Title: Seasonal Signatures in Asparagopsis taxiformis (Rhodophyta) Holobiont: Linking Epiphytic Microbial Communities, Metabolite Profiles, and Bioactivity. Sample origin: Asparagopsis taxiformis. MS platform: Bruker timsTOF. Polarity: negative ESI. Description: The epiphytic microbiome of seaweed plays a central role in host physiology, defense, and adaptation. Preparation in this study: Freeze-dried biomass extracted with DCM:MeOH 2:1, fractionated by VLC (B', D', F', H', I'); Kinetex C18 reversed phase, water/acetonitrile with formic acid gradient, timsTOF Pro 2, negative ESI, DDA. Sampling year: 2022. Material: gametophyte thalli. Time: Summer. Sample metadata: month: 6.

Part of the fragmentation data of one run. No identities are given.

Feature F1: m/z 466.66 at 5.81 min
m/z       Intensity
-------------------
126.90    1.00
250.10    0.16

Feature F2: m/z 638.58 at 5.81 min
m/z       Intensity
-------------------
126.91    1.00
218.83    0.11
396.81    0.08

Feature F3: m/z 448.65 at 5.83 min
m/z       Intensity
-------------------
126.91    1.00

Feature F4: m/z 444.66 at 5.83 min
m/z       Intensity
-------------------
126.91    1.00

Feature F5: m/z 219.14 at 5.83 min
m/z       Intensity
-------------------
126.90    0.24
219.14    1.00

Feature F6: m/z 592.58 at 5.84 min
m/z       Intensity
-------------------
126.91    1.00

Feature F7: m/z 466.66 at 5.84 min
m/z       Intensity
-------------------
126.90    1.00
308.83    0.26

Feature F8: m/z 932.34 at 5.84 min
m/z       Intensity
-------------------
126.91    1.00

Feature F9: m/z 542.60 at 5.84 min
m/z       Intensity
-------------------
126.90    1.00

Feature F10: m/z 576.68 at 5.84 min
m/z       Intensity
-------------------
112.99    0.32
114.98    1.00
126.91    0.96
262.90    0.37
268.83    0.26
270.82    0.63
312.82    0.26
313.82    0.28
314.81    0.74
394.74    0.26

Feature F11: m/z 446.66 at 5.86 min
m/z       Intensity
-------------------
126.91    1.00

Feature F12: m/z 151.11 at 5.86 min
m/z       Intensity
-------------------
149.09    1.00

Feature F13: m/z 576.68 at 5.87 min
m/z       Intensity
-------------------
112.99    0.29
114.98    1.00
126.90    0.33
191.92    0.24
264.90    0.28
270.82    0.32
272.82    0.25
312.82    0.40
314.82    0.73
316.81    0.36

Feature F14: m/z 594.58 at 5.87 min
m/z       Intensity
-------------------
126.91    1.00

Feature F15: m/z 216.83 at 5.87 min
m/z       Intensity
-------------------
172.84    1.00

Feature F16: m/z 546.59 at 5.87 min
m/z       Intensity
-------------------
126.91    1.00

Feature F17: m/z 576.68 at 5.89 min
m/z       Intensity
-------------------
114.98    0.79
126.91    0.51
234.90    0.35
236.90    0.44
268.83    0.37
270.82    0.32
312.82    0.40
313.82    0.48
314.81    1.00
316.81    0.43

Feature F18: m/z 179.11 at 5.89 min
m/z       Intensity
-------------------
178.85    1.00

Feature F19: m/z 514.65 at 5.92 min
m/z       Intensity
-------------------
126.90    1.00

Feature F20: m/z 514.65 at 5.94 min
m/z       Intensity
-------------------
126.90    1.00

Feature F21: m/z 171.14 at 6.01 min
m/z       Intensity
-------------------
171.14    1.00

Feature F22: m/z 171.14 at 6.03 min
m/z       Intensity
-------------------
171.14    1.00

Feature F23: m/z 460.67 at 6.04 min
m/z       Intensity
-------------------
285.80    1.00

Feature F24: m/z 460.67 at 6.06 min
m/z       Intensity
-------------------
126.90    1.00

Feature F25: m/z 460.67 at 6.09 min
m/z       Intensity
-------------------
126.90    1.00

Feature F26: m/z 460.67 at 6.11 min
m/z       Intensity
-------------------
126.90    1.00

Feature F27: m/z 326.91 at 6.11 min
m/z       Intensity
-------------------
220.83    1.00

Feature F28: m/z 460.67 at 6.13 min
m/z       Intensity
-------------------
126.90    1.00
221.88    0.87

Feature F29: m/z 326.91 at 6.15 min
m/z       Intensity
-------------------
172.84    1.00

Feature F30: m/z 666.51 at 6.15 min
m/z       Intensity
-------------------
344.82    0.80
382.76    0.53
423.74    1.00
425.74    0.69
505.67    0.73

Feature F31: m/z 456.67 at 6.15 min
m/z       Intensity
-------------------
112.98    1.00

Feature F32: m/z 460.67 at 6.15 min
m/z       Intensity
-------------------
126.91    1.00

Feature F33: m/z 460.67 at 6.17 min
m/z       Intensity
-------------------
126.91    1.00

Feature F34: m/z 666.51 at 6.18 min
m/z       Intensity
-------------------
126.90    1.00
344.83    0.44
379.76    0.35
412.79    0.39
423.75    0.44
505.67    0.76

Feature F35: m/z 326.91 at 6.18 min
m/z       Intensity
-------------------
172.85    1.00

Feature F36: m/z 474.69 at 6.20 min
m/z       Intensity
-------------------
126.91    1.00
267.13    0.66

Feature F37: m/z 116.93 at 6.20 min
m/z       Intensity
-------------------
116.93    1.00

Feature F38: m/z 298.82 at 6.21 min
m/z       Intensity
-------------------
221.07    1.00
299.16    0.41

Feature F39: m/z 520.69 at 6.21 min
m/z       Intensity
-------------------
126.91    1.00
364.73    0.61
366.73    0.41

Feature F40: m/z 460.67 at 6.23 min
m/z       Intensity
-------------------
126.91    1.00
205.84    0.49

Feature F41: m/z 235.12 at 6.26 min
m/z       Intensity
-------------------
177.09    0.88
192.11    1.00
235.13    0.80

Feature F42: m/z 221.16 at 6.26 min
m/z       Intensity
-------------------
221.16    1.00

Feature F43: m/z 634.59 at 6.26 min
m/z       Intensity
-------------------
126.91    1.00
202.00    0.55
350.83    0.41
392.82    0.61

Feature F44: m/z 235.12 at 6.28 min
m/z       Intensity
-------------------
177.09    1.00

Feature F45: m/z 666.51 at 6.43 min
m/z       Intensity
-------------------
126.91    1.00
424.74    0.59

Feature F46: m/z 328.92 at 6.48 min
m/z       Intensity
-------------------
172.84    1.00
328.76    0.40

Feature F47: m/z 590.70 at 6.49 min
m/z       Intensity
-------------------
126.90    1.00
188.92    0.06
254.83    0.11
275.89    0.07
334.76    0.06
350.93    0.10

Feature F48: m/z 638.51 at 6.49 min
m/z       Intensity
-------------------
126.90    1.00

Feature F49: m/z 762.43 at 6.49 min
m/z       Intensity
-------------------
126.90    0.46
476.68    0.21
478.68    0.29
554.59    0.22
556.59    0.62
557.60    0.21
558.59    0.37
636.52    0.87
638.51    1.00
640.51    0.46

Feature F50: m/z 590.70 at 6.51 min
m/z       Intensity
-------------------
126.91    1.00
177.74    0.10
240.98    0.09
250.84    0.15
252.83    0.11
254.83    0.15
306.93    0.11
332.76    0.09
346.83    0.09
350.93    0.21

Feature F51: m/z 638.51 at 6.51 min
m/z       Intensity
-------------------
126.90    1.00
322.84    0.24

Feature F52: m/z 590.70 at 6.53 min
m/z       Intensity
-------------------
126.91    1.00
177.02    0.09
194.02    0.10
252.83    0.13
254.83    0.08
303.94    0.08
334.75    0.09
334.76    0.11
348.94    0.08

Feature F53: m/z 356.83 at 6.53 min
m/z       Intensity
-------------------
250.76    1.00

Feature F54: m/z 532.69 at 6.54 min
m/z       Intensity
-------------------
126.90    1.00
160.84    0.25

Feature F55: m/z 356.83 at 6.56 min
m/z       Intensity
-------------------
126.91    0.46
250.75    0.44
252.75    1.00

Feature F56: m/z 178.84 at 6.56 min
m/z       Intensity
-------------------
178.84    1.00

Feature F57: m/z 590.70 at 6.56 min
m/z       Intensity
-------------------
116.93    0.07
126.91    1.00
196.04    0.06
252.83    0.11
253.84    0.08
332.77    0.06
334.76    0.09

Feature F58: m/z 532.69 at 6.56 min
m/z       Intensity
-------------------
107.22    0.22
126.91    1.00
160.84    0.31
276.82    0.20

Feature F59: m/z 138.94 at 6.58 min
m/z       Intensity
-------------------
115.92    1.00

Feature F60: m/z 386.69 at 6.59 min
m/z       Intensity
-------------------
126.91    1.00
